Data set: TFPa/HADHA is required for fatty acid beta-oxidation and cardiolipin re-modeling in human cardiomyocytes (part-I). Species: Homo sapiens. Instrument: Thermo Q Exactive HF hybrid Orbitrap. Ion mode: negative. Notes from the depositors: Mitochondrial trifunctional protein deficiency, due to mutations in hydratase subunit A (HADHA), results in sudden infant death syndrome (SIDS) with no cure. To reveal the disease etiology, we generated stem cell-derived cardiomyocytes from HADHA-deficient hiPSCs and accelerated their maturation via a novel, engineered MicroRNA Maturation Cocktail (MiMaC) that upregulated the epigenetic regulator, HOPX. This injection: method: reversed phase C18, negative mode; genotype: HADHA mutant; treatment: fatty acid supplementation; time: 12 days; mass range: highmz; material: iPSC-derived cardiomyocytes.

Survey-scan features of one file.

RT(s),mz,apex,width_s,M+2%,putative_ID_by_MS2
318,1538.075,4.0e5,3,-,
318,1650.165,2.2e5,3,99,
318,1456.073,2.9e6,2,45,
318,1516.071,8.9e5,4,49,
318,1590.107,8.1e5,3,53,
318,1523.180,5.8e5,2,46,
318,1498.064,1.9e7,4,49,C86H151N2O14P2-
318,1602.166,1.1e6,4,51,
320,1482.091,1.7e7,3,46,
320,1574.135,9.7e5,3,89,
320,1348.077,3.3e5,3,40,
320,1522.107,2.7e5,4,-,
320,1526.138,9.9e6,3,48,
320,1524.082,9.0e5,4,-,
320,1584.135,4.2e5,3,56,
320,1512.122,1.3e6,3,44,
321,1628.183,4.7e5,4,59,
321,1432.076,2.7e5,3,41,
322,1552.153,6.6e6,2,46,
322,1508.106,3.3e6,3,47,
322,1538.139,1.0e6,2,42,
322,1600.148,2.6e5,6,-,
322,1654.198,2.5e5,2,52,
323,1459.094,6.7e5,3,17,
324,1578.168,2.9e7,4,49,
324,1564.153,3.1e6,4,50,
325,1526.116,2.2e6,4,45,
325,1550.117,4.3e5,4,-,
325,1500.102,3.6e5,4,42,
327,1604.183,4.3e6,3,53,
327,1628.183,3.7e6,2,-,
327,1614.168,4.8e5,2,-,
327,1496.106,3.4e5,2,45,
327,1576.133,3.1e5,5,-,
327,1590.169,6.3e5,4,-,
327,1278.036,3.9e5,3,-,
327,1592.178,3.1e5,7,-,
327,1328.051,2.7e5,3,-,
328,1654.200,2.6e6,2,60,
328,1274.041,2.2e6,2,40,
328,1591.172,6.0e5,3,-,
328,1602.150,5.2e5,4,-,
328,1678.200,4.7e5,3,-,
328,1312.056,4.5e5,4,43,
328,1279.039,3.3e5,3,-,
328,1577.131,2.8e5,4,-,
328,1522.121,2.6e5,3,53,
328,1558.120,2.4e5,4,-,
328,1260.025,3.3e5,3,-,
329,1286.040,5.6e6,3,41,
329,1330.066,5.4e6,3,42,
329,1630.198,4.5e6,3,54,
329,1304.051,3.6e6,3,42,
329,1616.184,8.9e5,4,46,
329,1228.020,8.8e5,2,31,
329,1534.121,8.7e5,4,53,
329,1640.186,4.4e5,3,60,
329,1236.025,3.0e5,2,44,
330,1254.036,3.5e6,3,36,
330,1262.040,2.1e6,3,37,
330,1512.126,3.0e5,4,-,
331,1511.122,5.3e5,4,-,
331,1466.053,2.1e5,3,-,
332,1476.102,9.8e5,3,45,
332,1442.059,3.9e5,3,-,
332,1502.117,2.5e6,4,44,
332,1434.055,1.6e6,3,39,C78H151N2O16P2-
332,1444.126,1.0e6,3,47,
332,1454.055,3.2e5,3,53,
334,1530.139,2.0e5,8,-,
334,1494.140,1.0e6,3,54,
334,1280.052,3.0e5,4,37,
335,1552.131,3.3e6,3,53,
335,1484.070,3.3e6,3,-,
335,1330.066,3.1e6,2,42,
335,1578.146,1.0e6,5,52,
335,1526.116,8.5e5,4,99,
335,1492.074,6.5e5,4,-,
335,1304.051,6.4e5,3,-,
335,1504.069,6.4e5,2,62,
335,1556.057,3.9e5,4,-,
335,1460.071,3.8e5,3,43,
335,1281.800,3.5e5,4,30,
335,1542.085,2.6e5,3,-,
335,1584.119,2.4e5,4,-,
335,1341.826,2.3e5,3,32,
335,1540.130,2.0e5,4,-,
335,1534.085,2.6e7,3,49,
335,1306.064,6.9e5,3,28,
337,1510.086,1.0e7,3,48,
337,1560.099,2.0e6,3,51,
337,1485.103,9.0e5,2,-,
337,1586.127,2.7e5,5,42,
337,1486.083,2.5e6,6,38,
337,1532.068,2.5e5,5,-,
338,1460.097,3.8e5,3,48,
340,1537.139,4.0e5,5,-,
340,1545.109,3.0e5,2,-,
340,1333.836,2.0e5,4,36,
340,1518.089,1.4e6,4,-,
341,1494.092,3.7e6,4,48,
341,1526.091,1.3e6,3,-,
341,1468.075,6.4e5,4,-,
341,1524.076,2.6e5,3,-,
342,1502.096,1.3e7,4,50,
342,1476.080,2.9e6,3,45,
342,1290.071,1.2e6,2,33,
342,1470.131,1.0e6,3,44,
342,1520.100,1.0e6,5,30,
342,1544.140,6.8e5,3,-,
342,1314.072,2.5e5,4,-,
343,1536.135,4.0e5,5,-,
344,1528.110,2.8e6,3,45,
344,1562.152,1.8e6,3,51,
344,1316.083,2.1e5,4,-,
345,1497.148,1.1e6,4,-,
345,1588.168,8.8e5,4,55,
345,1554.126,1.1e6,3,50,
345,1616.218,4.2e5,3,48,
346,1522.160,1.2e6,3,49,
346,1550.213,3.4e5,3,53,
347,1427.066,2.1e5,7,-,
347,1328.087,1.2e6,2,44,
347,1289.846,1.0e6,3,34,
347,1226.041,5.5e5,2,31,
347,1499.157,2.9e5,5,-,
347,1420.113,2.5e5,3,45,
347,1614.186,2.4e5,3,-,
347,1512.137,2.2e5,4,94,
348,1263.831,9.7e6,4,32,
348,1345.833,2.6e5,3,35,
348,1446.130,4.2e5,3,46,
349,1376.048,3.1e5,3,40,
349,1538.152,4.8e5,3,51,
350,1424.046,3.3e5,2,82,
350,1965.364,2.9e5,2,77,
350,1252.056,5.6e6,3,36,
350,1402.064,4.4e6,3,41,
350,1494.089,1.1e6,2,-,
350,1320.082,5.1e5,3,38,
350,1240.056,4.1e5,2,30,
350,1344.082,3.8e5,3,54,
351,1470.090,1.2e6,4,42,
351,1474.061,3.1e5,5,-,
352,1302.072,5.2e6,3,40,
352,1290.071,4.9e5,3,39,
352,1452.081,1.9e7,3,45,
352,1544.104,1.2e6,3,-,
352,1476.068,2.3e5,5,-,
353,1502.095,4.1e7,3,48,
353,1520.104,4.1e6,4,49,
353,1428.078,5.9e5,3,-,
353,1524.077,4.8e5,4,60,
353,1482.104,3.7e5,4,29,
353,1524.176,3.5e5,3,65,
353,1397.083,3.3e5,4,50,
353,1490.097,2.7e5,4,-,
353,1501.868,2.6e5,3,-,
353,1497.111,2.3e5,6,-,
353,1503.326,2.2e5,3,-,
353,1528.110,5.3e6,3,55,
354,1478.096,5.6e6,4,46,
354,1588.167,1.3e6,4,56,
354,1429.084,5.3e5,3,-,
354,1516.109,3.3e5,3,60,
354,1562.151,7.9e5,4,73,
354,1554.117,3.1e5,4,-,
354,1509.175,1.7e6,3,56,
354,1591.178,2.8e5,4,-,
355,1546.117,1.1e6,6,54,
355,1535.192,5.2e5,3,51,
355,1486.179,4.2e5,3,-,
355,1565.164,3.1e5,4,14,
356,1485.176,4.0e5,3,-,
356,1353.861,2.2e5,4,37,
356,1487.183,2.1e5,3,-,
356,1512.134,1.3e6,3,-,
356,1579.237,4.8e5,2,46,
357,1488.137,9.4e5,4,46,
357,1462.119,2.2e5,3,96,
358,1568.185,7.4e5,3,47,
359,1608.215,1.4e6,3,-,
359,1514.148,7.5e5,6,-,
360,1610.221,7.1e5,3,-,
360,1515.155,5.7e5,5,17,
360,1594.202,5.6e5,3,51,
360,1540.163,3.0e5,6,-,
360,1631.269,2.8e5,3,54,
360,1657.284,3.5e5,3,-,
361,1605.234,2.7e5,3,63,
361,1531.150,2.2e5,2,-,
361,1659.293,2.1e5,3,-,
361,1658.289,3.7e5,3,-,
362,1579.216,2.4e5,3,50,
362,1590.146,7.7e5,4,53,
362,1582.179,3.0e6,5,52,
362,1634.231,2.5e6,4,54,
362,1564.132,1.5e6,3,48,
362,1620.215,8.1e5,5,-,
363,1556.164,3.0e6,4,50,
363,1538.116,9.1e5,3,51,
363,1621.219,7.8e5,5,20,
363,1660.246,4.9e5,3,-,
364,1541.165,2.9e5,16,-,
364,1662.253,2.8e5,3,-,
364,1646.235,2.2e5,4,-,
365,1488.101,5.4e5,2,-,
365,1515.120,2.8e5,5,-,
365,1647.237,2.3e5,3,-,
366,1564.165,2.8e5,2,-,
366,1534.176,2.2e5,7,-,
367,1438.086,3.7e5,3,41,
367,1496.105,3.7e5,3,-,
368,1472.107,6.6e5,2,46,
368,1284.083,5.7e5,2,37,
368,1342.103,3.2e5,3,-,
368,1464.102,6.6e5,3,41,
368,1530.120,4.2e5,3,-,
368,1566.181,3.6e5,6,-,
368,1540.153,2.7e5,9,-,
369,1522.117,6.7e5,3,-,
369,1542.185,2.5e5,3,25,
369,1528.107,2.0e5,6,-,
369,1520.100,5.7e5,6,-,
370,1498.122,6.3e6,4,41,
370,1318.103,3.9e6,4,41,
370,1506.125,2.0e6,4,44,
370,1514.110,2.8e5,9,-,
370,1568.192,2.0e5,5,20,
371,1310.098,5.0e6,3,39,
371,1490.117,6.1e6,4,45,
371,1508.188,4.7e5,2,81,
371,1336.109,3.3e5,3,39,
372,1335.851,3.3e6,5,34,
372,1395.873,1.8e6,4,-,
372,1516.131,1.2e6,4,48,
372,1501.188,8.1e5,3,24,
372,1397.879,6.6e5,4,-,
372,1512.098,4.6e5,6,-,
372,1344.118,3.4e5,3,45,
372,1535.214,2.4e5,3,-,
373,1524.136,2.1e6,3,43,
373,1396.876,1.4e6,4,-,
373,1369.857,1.2e6,4,-,
373,1532.144,7.2e5,4,-,
373,1371.837,5.6e5,4,74,
373,1381.857,5.1e5,5,35,
373,1338.860,3.7e5,5,-,
373,1566.149,2.6e5,3,58,
373,1398.868,2.3e5,5,-,
374,1309.836,2.3e6,4,33,
374,1356.845,2.9e5,4,18,
374,1546.118,2.8e5,3,76,
374,1345.813,6.2e5,3,62,
374,1355.841,4.3e5,4,-,
378,1586.240,2.0e5,3,61,
378,1574.149,3.4e5,3,-,
379,1576.161,3.3e5,5,-,
379,1558.158,8.2e6,4,54,
379,1580.138,1.1e6,5,58,
379,1550.154,8.1e5,5,51,
380,1533.147,2.3e6,4,23,
381,1532.143,2.3e6,4,-,
381,1526.192,8.1e5,3,49,
381,1506.127,2.8e5,4,55,
381,1912.353,4.5e5,3,79,
381,1554.120,3.6e5,4,55,
382,1618.217,4.5e5,3,53,
382,1291.862,3.2e5,4,30,
382,1500.175,2.2e5,3,45,
383,1886.338,3.3e5,3,72,
385,1836.324,2.1e5,3,-,
385,1406.097,2.5e5,3,-,
385,1837.327,2.2e5,3,28,
386,1484.141,4.1e5,7,40,
386,1407.100,2.2e5,3,-,
386,1483.128,2.1e5,7,-,
387,1454.094,3.0e5,3,49,
387,1510.157,6.8e5,4,42,
387,1432.112,6.7e5,3,44,
387,1532.139,2.7e5,4,-,
388,1480.109,7.6e5,3,56,
389,1458.128,2.4e6,3,43,C82H159N2O14P2-
389,1508.141,3.2e5,6,-,
389,1548.134,6.1e5,3,54,
389,1534.155,2.9e5,4,-,
390,1526.153,2.4e6,3,49,
390,1594.177,9.1e5,2,54,
390,1552.166,3.0e5,3,48,
390,1535.161,2.8e5,3,-,
390,1576.166,2.5e5,3,-,
390,1616.160,2.4e5,2,49,
391,1556.245,4.9e5,3,56,
391,1624.263,3.7e5,3,49,
391,1602.183,2.4e5,3,54,
391,1541.237,1.6e6,3,51,
392,1609.263,2.0e6,3,54,
392,1592.255,2.4e5,5,-,
392,1617.268,2.4e5,3,64,
392,1583.250,2.4e5,3,45,
392,1591.252,2.2e5,4,-,
393,1684.368,2.8e6,4,64,
393,1670.352,1.2e6,4,64,
395,1658.353,1.7e6,3,63,
395,1644.338,7.1e5,4,59,
395,1567.252,4.4e5,7,57,
396,1632.338,4.2e5,4,65,
397,1662.328,2.9e5,5,-,
397,1635.316,2.2e5,4,48,
397,1618.325,2.0e5,3,58,
407,1554.185,5.0e5,3,46,
407,1595.281,4.3e5,4,47,
407,1582.269,3.2e5,4,43,
407,1576.166,2.1e5,3,55,
408,1564.194,8.2e5,2,-,
408,1585.173,7.1e5,4,-,
408,1363.883,2.0e5,4,-,
408,1590.266,3.1e6,4,56,
408,1562.190,1.9e6,4,-,
408,1584.169,7.0e5,4,-,
408,1586.176,3.8e5,4,-,
408,1580.199,2.6e5,4,-,
409,1374.165,5.0e5,3,-,
410,1564.247,1.1e6,3,70,
410,1376.171,2.3e5,3,9,
410,1337.868,3.7e6,4,33,
410,1397.889,1.6e6,4,37,
410,1383.873,7.7e5,4,35,
410,1401.865,2.0e5,4,-,
411,1373.844,8.0e5,4,66,
411,1400.870,2.7e5,4,-,
411,1465.877,2.6e5,4,40,
412,1419.871,2.6e5,3,38,
435,1688.401,9.4e5,3,67,
435,1674.386,5.7e5,3,59,
435,1756.388,2.7e5,4,64,
435,1664.357,2.3e5,4,83,
448,1330.213,2.2e5,4,74,
477,1369.919,3.6e5,5,38,
477,1420.936,3.4e5,9,-,
479,1248.132,5.5e5,3,41,
480,1467.931,4.5e5,6,42,
481,1417.916,1.5e6,4,47,
482,1395.933,4.2e6,3,39,
482,1446.946,1.4e6,6,-,
482,1520.970,2.8e5,2,-,
482,1575.951,2.1e5,4,-,
483,1500.995,2.2e5,5,-,
483,1519.936,3.1e5,1,-,
484,1511.918,2.3e5,4,46,
484,1421.949,4.0e7,5,41,
484,1471.962,1.1e7,6,45,
484,1443.931,7.6e6,4,43,
484,1493.946,2.1e6,4,48,
484,1497.978,1.5e6,4,43,
484,1525.934,6.8e5,4,51,
484,1528.912,3.9e5,4,32,
484,1519.917,3.4e5,2,-,
484,1501.890,3.2e5,4,80,
484,1422.157,2.9e5,4,41,
484,1421.742,2.2e5,4,-,
484,1506.924,2.0e5,3,37,
484,1465.911,2.4e5,4,-,
486,1554.943,2.0e5,2,36,
487,1447.628,2.1e5,1,-,
489,1467.440,7.8e5,5,-,
489,1447.689,5.5e5,3,-,
489,1450.187,5.3e5,4,-,
489,1452.981,2.1e6,5,7,
489,1467.935,5.5e5,6,-,
489,1448.299,2.3e5,5,-,
489,1447.964,2.3e8,5,43,
489,1469.945,1.5e7,7,-,
489,1448.178,1.6e6,5,-,
489,1447.751,1.5e6,5,39,
489,1545.929,1.1e6,4,-,
489,1547.884,7.0e5,1,71,
489,1448.240,6.0e5,3,-,
489,1485.912,4.5e5,2,-,
489,1466.942,3.8e5,4,-,
489,1432.933,3.3e5,1,-,
489,1450.760,2.3e5,5,-,
489,1463.247,2.1e5,1,-,
489,1451.187,2.1e5,3,-,
491,1468.444,3.4e5,6,-,
491,1446.955,6.1e5,3,-,
491,1486.922,2.6e5,5,-,
492,1538.942,2.7e5,6,-,
492,1551.947,7.3e5,3,56,
492,1537.927,3.1e5,4,-,
492,1532.940,2.3e5,4,42,
493,1527.906,3.3e5,2,75,
493,1491.929,2.2e5,3,68,
493,1409.952,2.1e5,4,-,
495,1473.980,2.9e7,4,45,
495,1495.961,6.5e6,5,-,
495,1497.969,3.3e6,5,-,
495,1558.955,2.0e5,5,-,
495,1572.953,3.1e5,4,-,
495,1517.943,2.3e5,5,80,
